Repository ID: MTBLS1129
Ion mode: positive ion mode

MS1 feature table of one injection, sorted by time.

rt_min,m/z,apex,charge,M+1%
1.91,263.071,7.4e3,-,-
1.91,204.034,7.3e3,-,-
1.91,272.021,4.2e3,-,-
1.91,245.061,4.1e3,-,-
1.91,339.068,2.9e3,-,-
1.91,393.027,2.7e3,-,-
1.91,377.049,2.6e3,-,-
1.91,233.549,2.5e3,-,-
1.91,410.017,2.0e3,-,-
1.91,369.111,1.7e4,1,17
1.91,267.029,1.3e4,-,-
1.91,333.992,1.2e4,1,13
1.91,102.046,9.1e3,-,-
1.91,91.054,8.5e3,1,9
1.91,302.000,6.7e3,-,-
1.91,119.073,6.7e3,-,-
1.91,234.059,6.0e3,1,22
1.91,188.067,5.8e3,-,-
1.91,453.065,5.8e3,1,18
1.91,93.069,4.8e3,-,-
1.91,352.001,4.6e3,-,-
1.91,572.135,4.2e3,1,34
1.91,391.092,4.0e3,-,-
1.91,77.038,3.8e3,-,-
1.91,210.051,2.6e3,-,-
1.91,310.175,2.4e3,1,21
1.91,336.022,2.3e3,-,-
1.91,117.057,2.3e3,-,-
1.91,289.014,2.1e3,-,-
1.92,281.113,3.0e3,-,-
1.92,717.972,2.7e3,-,-
1.93,306.051,2.1e3,-,-
1.94,336.069,1.0e4,1,14
1.94,216.086,2.2e3,-,-
1.94,368.150,3.1e3,-,-
1.94,254.997,2.6e3,-,-
1.95,367.151,1.4e4,-,-
1.95,239.966,5.6e3,-,-
1.95,272.933,5.0e3,-,-
1.96,218.974,2.6e3,-,-
1.96,241.999,2.4e3,-,-
1.96,325.921,2.1e3,-,-
1.96,231.907,3.4e3,-,-
1.96,275.984,2.3e3,-,-
1.97,136.062,9.4e3,-,-
1.97,240.102,4.2e3,1,19
1.97,262.083,3.2e3,-,-
1.97,282.907,2.5e3,-,-
1.97,488.234,9.2e3,1,22
1.97,342.165,5.0e3,1,19
1.97,263.596,2.9e3,-,-
1.97,886.859,2.8e3,-,-
1.98,310.129,1.5e4,1,15
1.98,328.139,6.0e3,-,-
1.98,886.356,5.9e3,1,12
1.98,574.131,3.9e3,-,-
1.98,838.913,3.7e3,-,-
1.98,176.552,2.6e3,-,-
1.98,305.087,5.8e3,1,12
1.99,265.080,3.2e3,-,-
1.99,944.816,3.4e3,1,21
1.99,262.163,2.8e3,-,-
2.00,450.934,1.7e4,-,-
2.00,472.397,1.6e4,1,6
2.00,922.827,1.6e4,1,14
2.00,841.359,1.1e4,-,-
2.00,889.857,9.6e3,1,31
2.00,803.875,8.5e3,1,17
2.00,431.432,8.2e3,2,29
2.00,460.443,7.7e3,-,-
2.00,451.950,7.0e3,2,33
2.00,442.945,6.3e3,2,33
2.00,495.400,6.3e3,2,42
2.00,422.433,5.9e3,2,40
2.00,844.161,5.6e3,-,-
2.00,536.962,5.5e3,-,-
2.00,451.434,4.2e3,-,-
2.00,472.899,3.8e3,-,-
2.00,927.808,3.5e3,-,-
2.00,957.799,3.3e3,-,-
2.00,537.375,3.3e3,2,48
2.00,827.894,3.3e3,1,20
2.00,493.926,2.8e3,-,-
2.00,730.817,2.7e3,-,-
2.00,989.790,2.1e3,1,61
2.00,920.990,2.1e3,1,29
2.00,279.092,8.2e3,-,-
2.00,503.894,5.9e3,1,9
2.00,464.408,3.6e3,2,38
2.00,501.918,3.5e3,2,41
2.00,882.839,2.4e3,-,-
2.00,730.826,2.0e3,-,-
2.01,376.170,2.0e3,-,-
2.01,351.163,4.9e3,2,37
2.01,364.874,3.2e3,-,-
2.01,370.138,2.2e3,-,-
2.02,318.878,8.7e3,-,-
2.02,299.045,5.9e3,-,-
2.02,280.097,5.7e3,-,-
2.02,100.113,5.6e3,-,-
2.02,368.846,5.2e3,-,-
2.02,297.924,5.1e3,-,-
2.02,77.038,4.0e3,-,-
2.02,488.897,2.5e3,-,-
2.02,317.054,2.2e3,-,-
2.02,238.153,2.0e3,-,-
2.04,239.969,6.0e3,-,-
2.04,427.224,4.8e3,2,52
2.04,326.143,2.8e3,-,-
2.05,357.076,2.2e3,-,-
2.05,195.961,2.8e3,-,-
2.05,390.186,2.6e3,-,-
2.06,257.975,1.2e4,1,21
2.06,273.058,5.2e3,-,-
2.06,247.128,6.6e3,-,-
2.06,137.044,3.4e3,-,-
2.06,218.974,3.0e3,-,-
2.06,438.743,2.8e3,2,52
2.07,126.989,3.7e3,-,-
2.07,236.992,3.1e3,-,-
2.07,276.181,3.8e3,-,-
2.07,182.985,3.0e3,-,-
2.08,272.933,6.8e3,-,-
2.08,295.128,3.1e3,-,-
2.08,282.903,2.9e3,1,17
2.09,257.979,1.3e4,-,-
2.09,308.955,2.6e3,-,-
2.09,165.046,4.2e3,-,-
2.10,302.196,2.6e3,-,-
2.10,216.089,2.3e3,-,-
2.10,278.030,2.0e3,-,-
2.11,181.072,1.0e4,-,-
2.11,917.901,5.0e3,1,24
2.11,383.027,3.5e3,-,-
2.11,129.538,2.3e3,-,-
2.11,250.080,2.1e3,-,-
2.11,299.090,4.8e3,-,-
2.11,317.101,4.8e3,-,-
2.11,150.049,3.6e3,-,-
2.11,138.542,3.1e3,-,-
2.11,388.020,2.2e3,-,-
2.11,195.122,2.1e3,-,-
2.12,376.170,2.7e3,-,-
2.12,357.081,2.1e3,-,-
2.13,147.034,2.2e3,-,-
2.13,488.274,2.1e3,2,71
2.14,539.252,2.4e3,3,71
2.15,252.071,8.0e3,-,-
2.15,301.077,2.0e3,-,-
2.15,424.194,4.3e3,2,46
2.16,220.023,6.9e3,-,-
2.16,247.128,5.2e3,-,-
2.16,124.041,2.1e3,-,-
2.16,271.916,3.7e3,-,-
2.16,236.986,2.9e3,-,-
2.18,257.979,1.2e4,-,-
2.18,218.151,6.9e3,-,-
2.18,301.132,6.2e3,-,-
2.19,185.022,1.4e4,-,-
2.19,118.122,7.1e3,-,-
2.19,408.885,2.2e3,3,62
2.19,430.727,2.1e3,2,57
2.19,384.509,2.1e3,3,48
2.20,207.110,9.7e3,1,12
2.20,139.987,4.0e3,-,-
2.21,241.999,2.8e3,-,-
2.22,236.992,3.1e3,-,-
2.22,337.131,1.3e4,1,16
2.22,224.097,4.8e3,-,-
2.22,176.048,3.4e3,-,-
2.22,256.954,2.3e3,-,-
2.22,191.117,2.1e3,-,-
2.24,365.213,4.8e3,2,40
2.24,282.903,3.5e3,-,-
2.24,485.358,1.0e4,1,26
2.24,243.181,5.1e3,2,34
2.24,282.907,3.4e3,-,-
2.24,241.995,2.9e3,-,-
2.24,255.003,2.3e3,-,-
2.25,202.014,7.2e3,-,-
2.25,357.075,2.0e3,-,-
2.26,218.977,2.7e3,-,-
2.26,420.258,2.2e3,-,-
2.26,325.915,2.0e3,-,-
2.26,257.975,1.1e4,-,-
2.26,272.933,7.8e3,-,-
2.26,229.152,2.4e3,-,-
2.26,200.996,2.1e3,-,-
2.27,374.164,2.4e3,2,33
2.27,296.134,2.3e3,-,-
2.28,218.974,2.7e3,-,-
2.28,213.115,2.3e3,-,-
2.28,331.142,4.3e3,-,-
2.28,169.976,2.1e3,-,-
2.29,230.141,4.7e3,-,-
2.29,275.987,2.6e3,-,-
2.30,239.149,9.3e3,1,13
2.30,201.109,5.1e3,-,-
2.30,360.019,1.6e4,1,11
2.30,136.062,1.4e4,1,6
